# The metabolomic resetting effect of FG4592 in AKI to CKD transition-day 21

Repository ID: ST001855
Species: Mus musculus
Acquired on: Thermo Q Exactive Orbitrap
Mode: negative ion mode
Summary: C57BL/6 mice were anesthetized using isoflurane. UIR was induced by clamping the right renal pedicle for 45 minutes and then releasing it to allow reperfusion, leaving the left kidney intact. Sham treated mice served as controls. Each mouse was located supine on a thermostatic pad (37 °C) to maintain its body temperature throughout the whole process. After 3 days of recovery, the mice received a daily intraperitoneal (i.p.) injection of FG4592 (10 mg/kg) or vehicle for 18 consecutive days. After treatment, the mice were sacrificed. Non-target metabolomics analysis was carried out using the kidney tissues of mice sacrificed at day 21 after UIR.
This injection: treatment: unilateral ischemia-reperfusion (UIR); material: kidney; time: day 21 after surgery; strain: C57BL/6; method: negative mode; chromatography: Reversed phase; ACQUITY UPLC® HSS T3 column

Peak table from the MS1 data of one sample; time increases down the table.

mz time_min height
372.971 1.10 2.0e5
388.993 1.10 1.6e5
368.999 1.10 1.3e5
331.958 1.10 1.2e5
264.952 1.10 8.9e4
264.018 1.10 7.1e4
235.046 1.10 4.3e4
338.989 1.13 6.7e5
205.035 1.13 6.4e5
294.994 1.13 6.3e5
289.068 1.13 5.8e5
246.008 1.13 3.4e5
289.998 1.13 2.7e5
196.975 1.13 2.3e5
271.058 1.13 2.0e5
238.986 1.13 1.1e5
241.002 1.13 1.0e5
613.047 1.13 7.8e4
497.066 1.13 6.5e4
303.084 1.13 6.5e4
376.100 1.13 6.2e4
371.974 1.13 4.7e4
201.113 1.13 4.5e4
440.044 1.13 3.5e4
152.045 1.13 3.5e4
447.959 1.15 5.8e5
184.954 1.15 5.3e5
210.991 1.15 4.7e5
290.945 1.15 4.6e5
391.033 1.15 3.2e5
388.066 1.15 2.8e5
363.034 1.15 2.3e5
157.013 1.15 2.3e5
631.058 1.15 1.8e5
359.003 1.15 1.6e5
457.023 1.15 1.3e5
353.004 1.15 1.2e5
453.028 1.15 8.1e4
390.037 1.15 7.6e4
317.099 1.15 6.3e4
630.061 1.15 4.4e4
171.029 1.15 3.7e4
272.000 1.19 6.3e5
288.987 1.19 5.3e5
282.953 1.19 5.1e5
275.089 1.19 5.1e5
333.027 1.19 4.9e5
372.985 1.19 2.7e5
196.884 1.19 2.5e5
521.984 1.19 2.3e5
384.985 1.19 1.5e5
302.011 1.19 1.2e5
366.027 1.21 7.2e5
195.926 1.21 4.5e5
308.063 1.21 4.3e5
145.013 1.21 4.3e5
97.958 1.21 4.1e5
196.931 1.21 3.7e5
98.963 1.21 3.6e5
133.007 1.21 2.4e5
133.017 1.21 1.9e5
190.035 1.21 1.4e5
181.050 1.21 1.2e5
318.094 1.21 1.2e5
236.023 1.21 1.2e5
336.016 1.21 9.7e4
359.040 1.21 5.9e4
168.980 1.24 5.1e5
112.936 1.24 4.5e5
207.014 1.24 4.0e5
116.981 1.24 3.8e5
204.998 1.24 3.4e5
429.028 1.24 3.3e5
195.991 1.24 3.0e5
152.985 1.24 2.5e5
174.040 1.24 2.4e5
118.997 1.24 2.0e5
184.001 1.24 1.5e5
152.001 1.24 1.5e5
443.044 1.24 1.0e5
312.997 1.24 9.4e4
145.097 1.24 9.1e4
156.029 1.24 7.2e4
223.045 1.24 7.2e4
199.000 1.24 5.3e4
296.045 1.26 6.5e5
629.136 1.26 3.8e5
227.964 1.26 3.5e5
274.094 1.26 1.8e5
396.054 1.26 1.4e5
304.068 1.26 1.4e5
104.042 1.26 1.0e5
127.039 1.26 1.0e5
187.024 1.26 6.9e4
98.972 1.29 7.5e5
96.965 1.29 5.4e5
261.073 1.29 5.4e5
142.974 1.29 4.0e5
415.049 1.29 2.1e5
189.051 1.31 6.8e5
442.018 1.31 6.2e5
307.079 1.31 5.6e5
441.029 1.31 5.3e5
171.040 1.31 3.9e5
387.054 1.31 3.8e5
402.011 1.31 2.8e5
147.042 1.33 8.0e5
389.094 1.33 7.5e5
203.067 1.33 6.9e5
239.034 1.33 6.4e5
606.076 1.33 6.3e5
385.063 1.33 6.0e5
322.045 1.33 5.2e5
273.038 1.33 4.2e5
233.077 1.33 3.5e5
290.100 1.33 2.6e5
271.105 1.33 2.2e5
166.017 1.33 2.1e5
165.018 1.33 1.9e5
248.078 1.33 1.7e5
201.051 1.33 7.5e4
158.045 1.35 6.4e5
290.089 1.35 6.3e5
413.033 1.35 6.1e5
231.009 1.35 5.2e5
267.073 1.35 4.5e5
272.055 1.35 4.2e5
202.071 1.35 3.8e5
314.019 1.35 1.4e5
184.061 1.35 1.2e5
288.997 1.35 1.2e5
142.050 1.37 7.6e5
132.899 1.37 7.6e5
130.021 1.37 7.6e5
235.057 1.37 6.9e5
453.077 1.37 6.6e5
137.890 1.37 6.6e5
85.028 1.37 6.0e5
190.071 1.37 5.2e5
159.029 1.37 5.0e5
162.040 1.37 4.2e5
148.006 1.37 3.9e5
174.946 1.37 3.9e5
196.028 1.37 3.6e5
247.094 1.37 3.3e5
260.078 1.37 2.7e5
261.028 1.37 1.2e5
170.045 1.37 1.0e5
160.024 1.37 8.7e4
307.115 1.39 6.9e5
158.081 1.39 4.8e5
241.012 1.39 3.9e5
298.024 1.39 2.7e5
140.985 1.39 2.6e5
159.065 1.39 2.0e5
178.050 1.39 1.5e5
152.034 1.39 1.3e5
144.029 1.39 1.2e5
128.070 1.39 1.1e5
192.051 1.42 7.0e5
172.060 1.42 6.9e5
282.066 1.42 5.4e5
120.011 1.42 3.3e5
102.018 1.42 1.4e5
243.060 1.44 6.8e5
293.099 1.44 5.7e5
137.023 1.44 4.5e5
126.029 1.44 1.9e5
304.065 1.46 8.1e5
175.999 1.46 7.3e5
172.985 1.46 5.9e5
142.011 1.46 5.2e5
292.987 1.46 4.3e5
214.033 1.46 2.4e5
376.949 1.46 2.1e5
229.023 1.48 7.7e5
102.955 1.48 6.0e5
239.077 1.48 3.8e5
325.162 1.48 3.7e5
281.073 1.48 3.6e5
169.011 1.48 3.3e5
164.956 1.48 2.7e5
349.061 1.48 2.7e5
308.961 1.48 2.4e5
104.952 1.48 2.3e5
92.673 1.48 1.9e5
174.087 1.50 7.8e5
171.026 1.50 7.6e5
242.075 1.50 4.8e5
606.810 1.50 3.7e5
250.093 1.50 3.6e5
283.104 1.50 3.6e5
199.069 1.50 3.4e5
375.139 1.50 3.2e5
231.098 1.50 3.2e5
288.953 1.50 2.6e5
227.077 1.50 2.6e5
238.931 1.50 2.0e5
391.113 1.50 1.7e5
434.855 1.52 7.6e5
